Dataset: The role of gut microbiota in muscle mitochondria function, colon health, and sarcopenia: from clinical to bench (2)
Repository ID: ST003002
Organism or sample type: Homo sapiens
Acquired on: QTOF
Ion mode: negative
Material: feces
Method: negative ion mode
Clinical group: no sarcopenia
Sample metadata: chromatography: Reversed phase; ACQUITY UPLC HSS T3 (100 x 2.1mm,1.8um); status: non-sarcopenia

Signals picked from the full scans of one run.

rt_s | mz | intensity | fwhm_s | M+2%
318 | 593.241 | 1.1e4 | 4 | -
318 | 296.117 | 2.0e3 | 4 | -
321 | 149.061 | 1.0e4 | 3 | -
322 | 595.258 | 8.2e4 | 3 | 5
322 | 297.125 | 6.0e3 | 4 | -
323 | 173.118 | 7.3e3 | 26 | -
323 | 367.212 | 3.5e3 | 3 | -
325 | 531.295 | 2.3e3 | 3 | -
326 | 611.252 | 1.2e4 | 3 | -
326 | 593.241 | 1.1e4 | 6 | -
326 | 537.215 | 1.6e3 | 3 | -
327 | 353.232 | 2.8e3 | 4 | -
328 | 675.301 | 4.7e3 | 3 | 8
328 | 515.300 | 1.5e3 | 4 | -
328 | 251.128 | 1.8e3 | 3 | -
329 | 595.257 | 5.5e4 | 3 | 8
329 | 351.217 | 2.3e4 | 3 | -
329 | 414.212 | 1.7e3 | 3 | -
329 | 617.238 | 1.5e3 | 4 | -
331 | 271.061 | 1.1e4 | 3 | -
331 | 387.201 | 1.8e3 | 4 | -
331 | 174.997 | 2.1e3 | 3 | -
332 | 209.949 | 2.8e3 | 36 | -
334 | 353.233 | 1.4e5 | 3 | 1
334 | 517.316 | 2.1e4 | 3 | 4
334 | 416.228 | 1.9e4 | 3 | 2
334 | 580.311 | 1.6e4 | 3 | 5
334 | 553.292 | 6.6e3 | 3 | 30
334 | 61.989 | 6.5e3 | 4 | -
334 | 478.097 | 5.0e3 | 3 | 61
334 | 389.209 | 4.4e3 | 3 | 31
334 | 514.073 | 2.0e3 | 3 | 102
334 | 442.120 | 1.9e3 | 3 | -
334 | 871.554 | 1.9e3 | 2 | -
334 | 615.282 | 1.6e3 | 3 | -
335 | 653.262 | 4.0e3 | 3 | -
336 | 607.220 | 8.9e3 | 3 | -
337 | 593.241 | 6.2e3 | 3 | -
338 | 369.173 | 4.5e3 | 4 | -
338 | 597.272 | 1.7e3 | 4 | -
338 | 170.997 | 3.1e3 | 4 | -
339 | 345.227 | 3.4e3 | 3 | -
339 | 413.199 | 2.7e3 | 3 | -
339 | 578.295 | 3.3e3 | 3 | -
339 | 551.276 | 2.4e3 | 3 | 43
340 | 515.300 | 1.0e4 | 3 | -
340 | 819.464 | 3.1e3 | 3 | 35
340 | 843.508 | 2.7e3 | 2 | -
340 | 783.487 | 1.8e3 | 3 | -
341 | 581.278 | 3.2e3 | 4 | -
341 | 846.483 | 3.1e3 | 3 | -
341 | 485.220 | 6.8e3 | 4 | -
343 | 269.045 | 2.6e3 | 4 | -
345 | 204.100 | 2.6e4 | 3 | -
345 | 409.222 | 3.5e3 | 5 | -
345 | 407.279 | 1.6e3 | 4 | -
346 | 595.256 | 4.5e3 | 4 | -
348 | 242.176 | 4.7e3 | 3 | -
348 | 697.451 | 1.6e3 | 3 | -
348 | 700.425 | 1.6e3 | 3 | -
348 | 673.406 | 1.5e3 | 3 | 28
348 | 227.129 | 7.8e3 | 4 | -
349 | 645.291 | 1.1e4 | 3 | 5
349 | 708.286 | 1.9e3 | 3 | -
349 | 183.139 | 1.8e3 | 4 | -
350 | 643.275 | 2.2e3 | 3 | -
350 | 485.220 | 6.9e3 | 3 | -
350 | 536.321 | 5.4e3 | 3 | -
351 | 360.108 | 1.5e3 | 3 | -
352 | 405.264 | 6.4e3 | 3 | -
352 | 407.279 | 6.4e3 | 3 | -
352 | 525.251 | 2.0e3 | 4 | -
352 | 441.240 | 1.9e3 | 3 | -
352 | 443.253 | 1.9e3 | 3 | 31
353 | 329.233 | 1.2e4 | 4 | 3
353 | 392.228 | 2.5e3 | 5 | -
353 | 365.208 | 1.5e3 | 5 | 36
354 | 517.315 | 1.8e3 | 4 | -
355 | 581.278 | 9.0e3 | 3 | 10
356 | 513.285 | 2.0e3 | 3 | -
357 | 569.313 | 2.3e3 | 4 | 21
357 | 595.256 | 5.9e3 | 3 | 9
358 | 487.236 | 1.1e4 | 4 | 7
359 | 301.201 | 2.0e3 | 4 | -
362 | 593.240 | 1.7e3 | 4 | -
363 | 185.118 | 2.0e3 | 48 | -
363 | 229.145 | 4.9e4 | 3 | 1
363 | 211.134 | 1.8e3 | 3 | -
363 | 251.126 | 1.5e3 | 3 | -
365 | 187.134 | 6.4e3 | 29 | -
367 | 697.451 | 3.9e3 | 3 | 10
367 | 673.406 | 2.8e3 | 3 | 30
367 | 700.425 | 2.1e3 | 3 | -
368 | 411.238 | 2.2e3 | 3 | -
370 | 161.036 | 9.6e3 | 3 | -
370 | 407.279 | 4.7e3 | 4 | -
372 | 471.241 | 5.9e4 | 4 | 4
377 | 551.302 | 1.6e3 | 12 | -
378 | 573.239 | 1.2e4 | 3 | 6
379 | 405.263 | 3.5e3 | 3 | -
383 | 553.319 | 4.3e3 | 4 | 11
385 | 367.157 | 7.3e3 | 4 | 5
385 | 554.367 | 2.0e3 | 3 | -
385 | 551.393 | 1.6e3 | 3 | -
386 | 567.298 | 1.8e3 | 6 | -
389 | 391.212 | 1.6e3 | 3 | -
390 | 469.226 | 1.3e5 | 4 | -
392 | 143.108 | 1.7e3 | 37 | -
396 | 395.242 | 2.9e3 | 3 | -
397 | 397.204 | 3.0e3 | 5 | -
397 | 225.926 | 1.8e3 | 95 | -
401 | 520.326 | 1.7e3 | 3 | -
401 | 239.059 | 5.4e3 | 3 | 11
401 | 223.028 | 4.6e3 | 3 | 12
401 | 497.347 | 2.1e3 | 3 | -
403 | 201.149 | 7.1e3 | 28 | -
403 | 509.256 | 2.2e3 | 6 | -
404 | 199.133 | 2.0e3 | 52 | -
406 | 227.129 | 1.7e3 | 2 | -
407 | 405.227 | 2.5e3 | 3 | -
408 | 395.243 | 2.1e3 | 4 | -
410 | 668.400 | 8.7e3 | 3 | 6
410 | 665.425 | 7.0e3 | 3 | 9
410 | 641.380 | 4.8e3 | 3 | 28
410 | 469.226 | 1.3e4 | 4 | -
410 | 393.227 | 2.7e3 | 5 | -
411 | 227.129 | 5.9e3 | 3 | -
413 | 520.326 | 3.6e3 | 3 | -
413 | 551.303 | 2.1e3 | 10 | -
414 | 407.279 | 3.9e3 | 3 | -
417 | 509.256 | 5.9e3 | 4 | -
419 | 471.242 | 4.4e5 | 6 | 4
419 | 556.218 | 2.9e3 | 6 | -
419 | 493.223 | 4.5e3 | 6 | 8
420 | 337.238 | 2.3e3 | 4 | -
422 | 410.219 | 2.2e3 | 3 | -
422 | 347.222 | 1.8e3 | 3 | -
424 | 361.201 | 2.3e3 | 3 | -
424 | 525.251 | 1.6e3 | 5 | -
425 | 391.285 | 4.0e3 | 3 | -
425 | 451.305 | 2.4e3 | 3 | -
427 | 337.238 | 3.1e4 | 3 | 2
427 | 400.233 | 2.9e3 | 3 | -
427 | 373.213 | 1.8e3 | 3 | 40
430 | 591.317 | 1.1e4 | 3 | 6
430 | 654.312 | 3.4e3 | 3 | -
430 | 589.301 | 3.3e3 | 4 | -
430 | 627.293 | 2.1e3 | 3 | 34
430 | 293.175 | 1.9e3 | 4 | -
431 | 335.222 | 2.8e4 | 3 | -
431 | 371.198 | 1.6e3 | 3 | 34
432 | 267.123 | 2.4e3 | 3 | -
433 | 391.282 | 2.1e3 | 3 | -
434 | 389.269 | 2.9e4 | 3 | -
434 | 682.414 | 2.0e3 | 3 | -
435 | 679.440 | 1.7e3 | 3 | -
435 | 157.123 | 2.0e3 | 34 | -
436 | 553.319 | 4.2e3 | 5 | 12
437 | 209.949 | 6.0e3 | 13 | -
437 | 215.165 | 1.1e4 | 7 | -
437 | 217.003 | 3.6e3 | 219 | -
439 | 337.238 | 1.4e5 | 3 | 1
439 | 61.989 | 1.1e4 | 4 | -
439 | 400.233 | 6.8e3 | 3 | -
439 | 373.214 | 5.9e3 | 3 | 27
439 | 422.214 | 1.7e3 | 3 | -
441 | 383.279 | 8.7e3 | 3 | -
441 | 359.235 | 4.5e3 | 3 | 34
441 | 213.150 | 1.7e3 | 59 | -
441 | 59.015 | 1.6e3 | 6 | -
442 | 313.237 | 2.6e3 | 3 | -
444 | 219.978 | 2.6e3 | 211 | -
445 | 573.239 | 1.8e4 | 3 | 5
446 | 554.343 | 1.5e3 | 3 | -
447 | 427.261 | 1.8e4 | 3 | 24
447 | 783.575 | 7.6e3 | 2 | 11
447 | 454.280 | 3.0e3 | 3 | -
447 | 476.261 | 1.6e3 | 3 | -
447 | 391.285 | 7.7e4 | 3 | 2
447 | 589.233 | 5.2e3 | 3 | -
447 | 454.203 | 1.5e3 | 3 | -
448 | 471.241 | 9.3e3 | 5 | 7
450 | 389.269 | 6.3e3 | 3 | -
450 | 449.289 | 2.7e3 | 3 | -
451 | 373.165 | 2.5e3 | 3 | -
452 | 783.576 | 1.6e4 | 2 | 9
452 | 552.124 | 1.6e3 | 3 | 87
453 | 391.285 | 1.0e5 | 3 | 2
453 | 427.261 | 2.9e4 | 3 | 24
453 | 476.261 | 2.2e3 | 3 | -
454 | 61.989 | 1.3e4 | 4 | -
454 | 437.240 | 1.5e4 | 3 | 3
454 | 410.221 | 3.6e3 | 3 | 34
454 | 434.265 | 2.0e3 | 3 | -
455 | 374.244 | 4.1e3 | 3 | -
455 | 239.129 | 1.7e3 | 3 | -
457 | 265.180 | 1.6e3 | 3 | -
458 | 424.246 | 9.5e3 | 3 | -
458 | 449.290 | 4.7e3 | 4 | 12
458 | 474.246 | 2.0e3 | 3 | -
